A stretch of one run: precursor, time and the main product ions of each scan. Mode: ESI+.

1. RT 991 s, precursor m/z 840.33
mz = [93.48, 93.48, 95.18, 173.54, 173.55, 227.18, 228.18, 239.47, 240.48, 265.52, 271.25, 301.51, 313.58, 314.59, 315.59, 329.35, 339.63, 340.63, 539.82, 540.83, 566.87, 578.09, 579.10, 580.10, 583.78, 583.83, 584.84, 840.33]
intensity = [2, 3, 2, 8, 2, 7, 2, 2, 2, 2, 6, 2, 23, 21, 2, 8, 18, 17, 2, 5, 3, 11, 25, 7, 2, 49, 24, 100]

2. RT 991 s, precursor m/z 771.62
mz = [91.07, 146.85, 159.12, 173.54, 227.18, 228.18, 295.23, 363.29, 431.34, 432.35, 499.39, 533.53]
intensity = [11, 3, 32, 4, 100, 6, 7, 29, 29, 3, 4, 4]

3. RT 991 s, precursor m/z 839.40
mz = [93.37, 93.37, 95.18, 109.21, 159.12, 173.54, 227.18, 239.47, 247.49, 265.52, 271.25, 301.51, 313.58, 314.59, 329.35, 339.63, 340.63, 363.29, 431.34, 465.71, 499.39, 539.82, 540.83, 565.87, 566.87, 578.09, 579.10, 583.83]
intensity = [5, 6, 5, 4, 7, 13, 37, 4, 4, 6, 7, 5, 68, 24, 8, 48, 19, 9, 15, 4, 3, 11, 6, 7, 4, 39, 41, 100]

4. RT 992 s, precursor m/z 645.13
mz = [80.53, 85.19, 87.13, 89.15, 91.07, 130.12, 133.22, 159.12, 161.54, 173.47, 173.54, 173.55, 177.29, 221.36, 227.18, 266.23, 351.44, 393.89, 459.73, 460.74, 503.44, 586.94, 597.75, 633.82, 645.13]
intensity = [5, 5, 6, 100, 25, 10, 83, 27, 5, 5, 28, 8, 28, 9, 60, 7, 5, 5, 68, 12, 6, 6, 5, 6, 52]

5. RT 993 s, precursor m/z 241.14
mz = [65.04, 91.07, 146.85, 159.12, 165.80, 173.54, 200.44]
intensity = [16, 100, 4, 33, 3, 6, 20]

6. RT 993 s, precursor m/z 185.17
mz = [57.99, 59.00, 61.99, 62.99, 99.06, 100.07, 117.09, 118.10, 121.08, 122.09, 126.10, 140.13, 141.14, 142.12, 144.12, 145.13, 162.13, 173.54, 181.19, 182.20, 185.17, 185.19]
intensity = [4, 4, 12, 3, 5, 3, 51, 64, 27, 3, 3, 96, 100, 3, 58, 5, 8, 22, 6, 7, 13, 5]

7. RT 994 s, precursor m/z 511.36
mz = [76.25, 76.35, 81.03, 87.35, 89.15, 91.07, 92.07, 96.18, 122.77, 130.12, 133.22, 159.12, 159.99, 168.12, 173.54, 183.52, 227.18, 239.14, 247.50, 261.15, 303.92, 307.20, 331.75, 376.01, 390.79, 405.20, 410.76, 511.76]
intensity = [4, 5, 5, 5, 5, 100, 5, 5, 5, 13, 7, 48, 5, 4, 29, 4, 60, 19, 5, 18, 4, 76, 4, 5, 5, 4, 5, 8]

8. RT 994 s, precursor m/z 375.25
mz = [63.04, 91.07, 106.67, 130.12, 159.12, 173.55, 175.79, 179.86, 217.11, 227.18, 239.14, 261.15, 271.14, 294.18, 307.20, 307.65]
intensity = [5, 100, 3, 16, 17, 17, 3, 3, 7, 3, 16, 7, 10, 4, 5, 3]

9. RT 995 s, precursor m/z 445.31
mz = [67.16, 81.03, 91.07, 139.04, 146.85, 146.86, 159.12, 167.10, 172.61, 173.54, 181.55, 227.18, 241.14, 244.10, 263.15, 309.20, 379.44, 445.68]
intensity = [3, 4, 100, 4, 6, 4, 42, 4, 4, 8, 3, 18, 16, 4, 11, 22, 4, 7]

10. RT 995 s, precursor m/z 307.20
mz = [63.04, 91.07, 130.12, 173.54, 198.17, 217.11, 239.14]
intensity = [30, 100, 54, 14, 5, 3, 5]

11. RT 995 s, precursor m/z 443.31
mz = [91.07, 130.12, 159.12, 173.54, 217.11, 227.18, 239.14, 261.15, 307.20]
intensity = [100, 3, 35, 7, 6, 22, 19, 15, 22]

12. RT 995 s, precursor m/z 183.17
mz = [59.99, 101.06, 114.08, 119.09, 142.12, 155.14, 183.19]
intensity = [20, 3, 11, 48, 100, 9, 7]

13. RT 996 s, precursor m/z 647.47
mz = [87.03, 91.07, 93.91, 121.44, 146.83, 146.84, 146.85, 158.87, 159.12, 159.20, 173.54, 188.26, 201.15, 215.97, 217.11, 227.18, 239.13, 239.14, 253.01, 261.15, 263.17, 266.23, 307.20, 363.29, 375.25, 443.31, 458.40, 570.33]
intensity = [6, 74, 5, 6, 9, 5, 11, 6, 49, 6, 10, 7, 10, 6, 6, 100, 6, 25, 6, 22, 6, 7, 89, 9, 13, 33, 6, 6]

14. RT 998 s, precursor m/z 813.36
mz = [95.18, 109.21, 173.55, 239.47, 313.58, 314.59, 465.71, 539.82, 540.83, 552.05, 553.06]
intensity = [4, 3, 4, 8, 100, 29, 5, 14, 7, 37, 30]

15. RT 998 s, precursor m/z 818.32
mz = [173.54, 353.62, 354.62, 579.86, 580.86, 592.08, 593.09, 818.32]
intensity = [9, 19, 5, 11, 6, 100, 81, 33]

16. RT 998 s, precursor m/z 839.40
mz = [93.37, 93.37, 95.18, 109.21, 135.25, 159.12, 173.54, 227.18, 239.47, 247.49, 265.52, 271.25, 301.51, 313.58, 314.59, 329.35, 339.63, 340.63, 363.29, 431.34, 539.82, 540.83, 565.87, 566.87, 578.09, 579.10, 583.83]
intensity = [5, 6, 6, 5, 3, 4, 6, 19, 7, 5, 11, 8, 6, 98, 40, 13, 77, 27, 7, 8, 17, 9, 9, 8, 56, 53, 100]

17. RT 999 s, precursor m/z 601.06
mz = [76.72, 87.13, 89.15, 90.15, 91.89, 92.05, 98.96, 100.88, 133.22, 134.22, 146.85, 146.85, 151.01, 164.32, 169.54, 173.54, 177.29, 193.22, 221.36, 227.43, 303.97, 371.59, 415.67, 416.67, 560.07, 561.08, 584.02, 601.06]
intensity = [4, 5, 81, 6, 4, 4, 4, 4, 69, 6, 6, 5, 4, 4, 4, 7, 24, 4, 4, 5, 4, 11, 60, 12, 100, 62, 8, 27]

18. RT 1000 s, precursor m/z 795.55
mz = [91.07, 94.80, 96.11, 97.21, 101.01, 107.14, 110.29, 114.72, 133.24, 133.70, 142.32, 150.82, 170.41, 173.54, 203.25, 208.88, 215.21, 227.18, 236.00, 241.23, 266.39, 285.03, 307.20, 443.31, 459.46, 667.01]
intensity = [9, 6, 6, 6, 6, 5, 6, 6, 7, 8, 9, 8, 9, 100, 9, 9, 9, 19, 9, 9, 10, 9, 28, 12, 10, 9]

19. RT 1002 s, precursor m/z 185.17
mz = [57.99, 59.00, 61.99, 76.02, 99.06, 100.07, 117.09, 118.10, 121.08, 122.09, 126.10, 140.13, 141.14, 142.12, 144.12, 162.13, 173.54, 181.19, 182.20, 185.17, 185.19]
intensity = [7, 4, 11, 4, 5, 4, 55, 65, 25, 3, 6, 97, 100, 5, 54, 6, 14, 6, 6, 14, 3]

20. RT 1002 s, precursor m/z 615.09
mz = [79.62, 87.13, 89.15, 95.18, 113.68, 133.22, 134.22, 173.53, 173.55, 177.29, 179.31, 217.14, 221.36, 227.18, 327.53, 415.67, 416.67, 572.87, 599.05, 615.09]
intensity = [4, 7, 98, 4, 5, 93, 5, 9, 19, 28, 4, 5, 4, 4, 6, 100, 12, 5, 6, 38]

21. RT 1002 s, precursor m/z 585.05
mz = [76.80, 89.15, 91.07, 93.65, 118.92, 130.22, 133.22, 135.55, 142.05, 173.54, 173.55, 175.03, 177.29, 213.58, 227.18, 241.82, 245.09, 283.46, 297.77, 371.60, 372.60, 534.08, 568.01, 585.05]
intensity = [5, 85, 7, 6, 6, 9, 78, 5, 6, 28, 10, 7, 19, 6, 8, 5, 6, 7, 5, 100, 15, 6, 11, 27]

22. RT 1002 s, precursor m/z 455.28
mz = [73.61, 78.13, 88.87, 91.07, 91.78, 99.09, 110.31, 119.88, 130.12, 159.12, 173.54, 173.55, 201.90, 212.67, 237.14, 239.14, 239.39, 240.39, 257.07, 261.15, 307.20, 444.32]
intensity = [6, 6, 5, 100, 5, 5, 5, 6, 19, 23, 36, 8, 6, 6, 7, 29, 10, 9, 7, 12, 16, 8]

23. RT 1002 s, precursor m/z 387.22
mz = [63.04, 65.38, 80.95, 84.86, 89.47, 91.07, 93.30, 103.20, 113.97, 117.42, 130.12, 146.84, 146.85, 149.95, 173.54, 227.32, 237.14, 239.14, 328.82, 387.59, 387.62]
intensity = [6, 5, 5, 5, 5, 100, 5, 4, 5, 6, 22, 7, 6, 5, 12, 6, 11, 16, 5, 7, 34]

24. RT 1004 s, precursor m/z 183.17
mz = [59.99, 101.06, 114.08, 119.09, 142.12, 155.14, 183.19]
intensity = [19, 3, 11, 44, 100, 10, 8]

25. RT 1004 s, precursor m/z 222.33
mz = [58.12, 59.13, 91.14, 96.07, 97.07, 112.08, 113.08, 118.06, 118.16, 119.17, 130.11, 135.18, 140.10, 141.10, 141.13, 153.15, 154.13, 159.13, 163.20, 163.24, 173.54, 178.30, 181.30, 182.17, 222.33, 222.37, 222.38, 222.41]
intensity = [47, 9, 24, 6, 12, 54, 28, 7, 11, 46, 9, 34, 22, 37, 7, 9, 7, 15, 36, 11, 24, 29, 7, 7, 100, 17, 7, 6]

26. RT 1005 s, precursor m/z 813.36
mz = [95.18, 173.54, 239.47, 313.58, 314.59, 465.71, 539.82, 540.83, 552.05, 553.06]
intensity = [4, 4, 8, 100, 32, 5, 15, 8, 39, 31]

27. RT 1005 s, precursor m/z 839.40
mz = [93.37, 93.37, 95.18, 109.21, 121.22, 123.24, 135.25, 173.54, 227.18, 239.47, 247.49, 265.52, 271.25, 313.56, 313.58, 314.59, 329.35, 339.63, 340.63, 465.71, 539.82, 540.83, 565.86, 566.87, 578.09, 579.10, 583.83]
intensity = [3, 4, 9, 7, 4, 3, 3, 12, 5, 8, 4, 8, 5, 3, 100, 38, 5, 89, 34, 5, 14, 11, 7, 6, 57, 63, 63]

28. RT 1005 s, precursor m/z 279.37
mz = [64.00, 88.91, 91.07, 93.59, 107.62, 109.32, 146.84, 146.85, 146.86, 148.61, 156.93, 158.44, 168.49, 173.54, 173.55, 189.77, 201.25, 202.25, 219.27, 220.28]
intensity = [9, 10, 45, 9, 10, 11, 13, 16, 12, 10, 9, 8, 9, 12, 16, 9, 21, 29, 49, 100]

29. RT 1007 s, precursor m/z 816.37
mz = [99.77, 101.87, 103.07, 104.93, 105.65, 115.53, 117.26, 134.26, 138.41, 141.28, 168.74, 173.54, 173.54, 176.59, 197.94, 201.01, 232.84, 277.28, 313.58, 314.59, 315.59, 542.83, 553.06, 554.06, 555.06, 762.73]
intensity = [4, 6, 4, 5, 5, 6, 5, 6, 6, 7, 7, 13, 100, 7, 7, 7, 8, 7, 47, 43, 20, 10, 29, 10, 10, 9]

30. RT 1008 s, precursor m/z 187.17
mz = [55.11, 59.99, 61.00, 62.99, 63.99, 83.17, 88.11, 101.06, 119.09, 120.09, 122.09, 123.09, 123.09, 128.09, 142.12, 143.13, 145.13, 146.13, 146.13, 147.13, 161.35, 164.13, 173.54, 182.16, 183.19, 184.20, 187.17, 187.31]
intensity = [4, 4, 5, 17, 10, 13, 35, 10, 53, 62, 19, 21, 7, 8, 76, 100, 29, 36, 6, 6, 4, 7, 42, 4, 7, 6, 13, 13]

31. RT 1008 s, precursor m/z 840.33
mz = [95.18, 109.21, 173.55, 239.47, 240.48, 265.52, 271.25, 301.51, 313.58, 314.59, 315.59, 329.35, 339.63, 340.63, 341.63, 466.72, 539.82, 540.83, 541.83, 566.87, 567.87, 578.09, 579.10, 580.10, 583.83, 584.84, 840.33, 840.42]
intensity = [6, 5, 7, 6, 5, 6, 5, 6, 83, 49, 8, 9, 57, 44, 4, 6, 5, 10, 5, 8, 4, 29, 73, 22, 50, 26, 100, 4]

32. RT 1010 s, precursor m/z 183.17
mz = [59.99, 101.06, 114.08, 119.09, 132.10, 142.12, 155.14, 183.17, 183.19]
intensity = [22, 4, 15, 50, 5, 100, 11, 3, 7]

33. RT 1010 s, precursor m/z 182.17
mz = [57.99, 99.06, 100.06, 100.07, 113.08, 117.09, 118.09, 118.09, 118.10, 119.09, 126.10, 127.09, 140.13, 141.10, 141.13, 141.14, 141.25]
intensity = [13, 23, 3, 5, 8, 60, 6, 9, 19, 3, 10, 3, 100, 3, 5, 28, 12]

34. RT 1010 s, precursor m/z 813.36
mz = [95.18, 109.21, 239.47, 240.48, 313.58, 314.59, 315.59, 466.72, 539.82, 540.83, 541.83, 552.05, 553.05, 554.06]
intensity = [4, 4, 7, 3, 100, 63, 10, 4, 6, 14, 6, 25, 44, 19]

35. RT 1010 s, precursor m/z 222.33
mz = [56.00, 58.12, 59.13, 91.14, 97.07, 100.03, 112.08, 113.08, 118.06, 118.16, 119.17, 135.18, 136.09, 136.10, 140.10, 141.10, 153.15, 158.13, 159.13, 163.20, 163.24, 173.54, 178.30, 181.17, 182.17, 199.17, 222.33, 222.37]
intensity = [11, 48, 7, 30, 17, 9, 59, 71, 15, 12, 43, 43, 7, 8, 29, 49, 11, 12, 20, 29, 7, 16, 37, 11, 14, 9, 100, 11]

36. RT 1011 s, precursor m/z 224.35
mz = [57.00, 58.12, 60.14, 73.01, 79.13, 91.14, 93.16, 114.08, 121.18, 132.11, 133.09, 138.10, 139.13, 142.10, 155.14, 156.13, 156.15, 157.14, 160.13, 165.22, 173.54, 178.13, 179.17, 180.18, 183.17, 201.17, 224.21, 224.35]
intensity = [8, 9, 4, 10, 9, 7, 37, 100, 17, 28, 6, 7, 4, 30, 86, 24, 3, 4, 27, 26, 12, 14, 38, 4, 67, 29, 5, 57]

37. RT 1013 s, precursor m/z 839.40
mz = [95.18, 97.20, 109.21, 121.22, 135.25, 173.54, 191.19, 239.47, 247.49, 265.52, 313.58, 314.59, 339.63, 340.63, 465.71, 466.72, 539.82, 540.83, 565.86, 566.87, 578.09, 579.10, 583.83]
intensity = [8, 4, 4, 4, 4, 18, 4, 8, 4, 9, 100, 35, 85, 30, 5, 3, 15, 10, 9, 6, 61, 59, 43]

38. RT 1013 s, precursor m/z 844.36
mz = [146.85, 173.52, 173.53, 173.55, 173.55, 173.56, 181.54, 225.26, 248.26, 266.36, 314.32, 353.62, 357.35, 379.66, 380.66, 484.81, 485.21, 579.86, 605.89, 607.62, 618.12, 619.13, 708.71, 844.36]
intensity = [4, 3, 12, 11, 11, 4, 4, 4, 4, 4, 4, 9, 4, 13, 5, 5, 5, 6, 6, 5, 100, 76, 4, 29]

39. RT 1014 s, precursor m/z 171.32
mz = [54.64, 55.11, 56.91, 72.12, 83.17, 84.42, 84.70, 89.16, 100.21, 104.20, 104.97, 124.69, 130.29, 135.73, 146.85, 146.85, 171.32]
intensity = [5, 21, 6, 84, 10, 6, 4, 47, 11, 5, 4, 5, 11, 4, 7, 5, 100]

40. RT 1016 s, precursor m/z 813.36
mz = [95.18, 239.47, 313.58, 314.59, 465.71, 539.82, 540.83, 552.05, 553.06]
intensity = [4, 9, 100, 29, 5, 15, 7, 40, 29]

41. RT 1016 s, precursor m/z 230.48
mz = [57.13, 58.12, 61.38, 62.12, 69.33, 71.89, 73.64, 84.75, 91.27, 103.06, 104.07, 121.08, 122.09, 144.12, 145.13, 148.10, 166.13, 173.54, 175.13, 189.17, 230.37, 230.48]
intensity = [6, 59, 2, 7, 3, 3, 3, 3, 3, 6, 6, 11, 33, 5, 15, 6, 14, 9, 3, 5, 5, 100]

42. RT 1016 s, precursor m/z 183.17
mz = [57.00, 59.99, 73.01, 95.15, 101.06, 114.08, 119.09, 129.09, 132.11, 142.10, 142.12, 155.14]
intensity = [9, 30, 4, 4, 29, 44, 100, 3, 5, 7, 74, 8]

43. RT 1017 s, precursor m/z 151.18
mz = [86.59, 87.09, 89.60, 96.10, 98.11, 98.61, 109.63, 110.13, 110.63, 113.08, 114.08, 130.16, 130.66, 132.11]
intensity = [4, 12, 6, 6, 10, 51, 19, 100, 6, 4, 22, 4, 24, 11]

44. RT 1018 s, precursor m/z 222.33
mz = [56.00, 58.12, 59.13, 91.14, 97.07, 107.16, 112.08, 113.08, 118.16, 119.17, 130.11, 131.11, 135.18, 140.10, 141.10, 153.15, 154.15, 158.13, 159.13, 163.20, 173.54, 177.17, 178.30, 181.17, 182.17, 199.18, 222.33, 222.37]
intensity = [9, 48, 6, 35, 13, 6, 32, 52, 8, 40, 13, 8, 22, 12, 13, 29, 17, 8, 25, 22, 12, 7, 33, 23, 46, 7, 100, 9]

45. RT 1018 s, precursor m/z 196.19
mz = [73.01, 91.04, 114.08, 127.10, 132.10, 155.14]
intensity = [32, 20, 100, 3, 18, 22]

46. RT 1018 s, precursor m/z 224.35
mz = [57.00, 58.12, 60.14, 73.01, 79.13, 91.14, 93.16, 114.08, 121.18, 132.11, 133.09, 138.10, 139.13, 142.10, 155.14, 156.13, 157.14, 160.13, 165.22, 178.13, 179.17, 180.18, 183.17, 184.17, 201.17, 224.21, 224.35]
intensity = [7, 8, 5, 9, 11, 7, 35, 100, 13, 33, 5, 6, 4, 31, 78, 18, 4, 29, 21, 9, 27, 3, 61, 3, 22, 3, 50]

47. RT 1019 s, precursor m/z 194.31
mz = [58.12, 107.16, 112.08, 113.08, 125.16, 130.15, 135.18, 148.17, 153.15, 153.18, 154.15, 173.54, 176.25, 194.31]
intensity = [25, 15, 5, 3, 4, 9, 92, 4, 7, 13, 3, 13, 13, 100]

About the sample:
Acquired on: Orbitrap ID-X
Method: Orbitrap ID-X, positive mode, MS2
Run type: blank
Data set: DOM Interlab-LCMS 2021 - lab13
Accession: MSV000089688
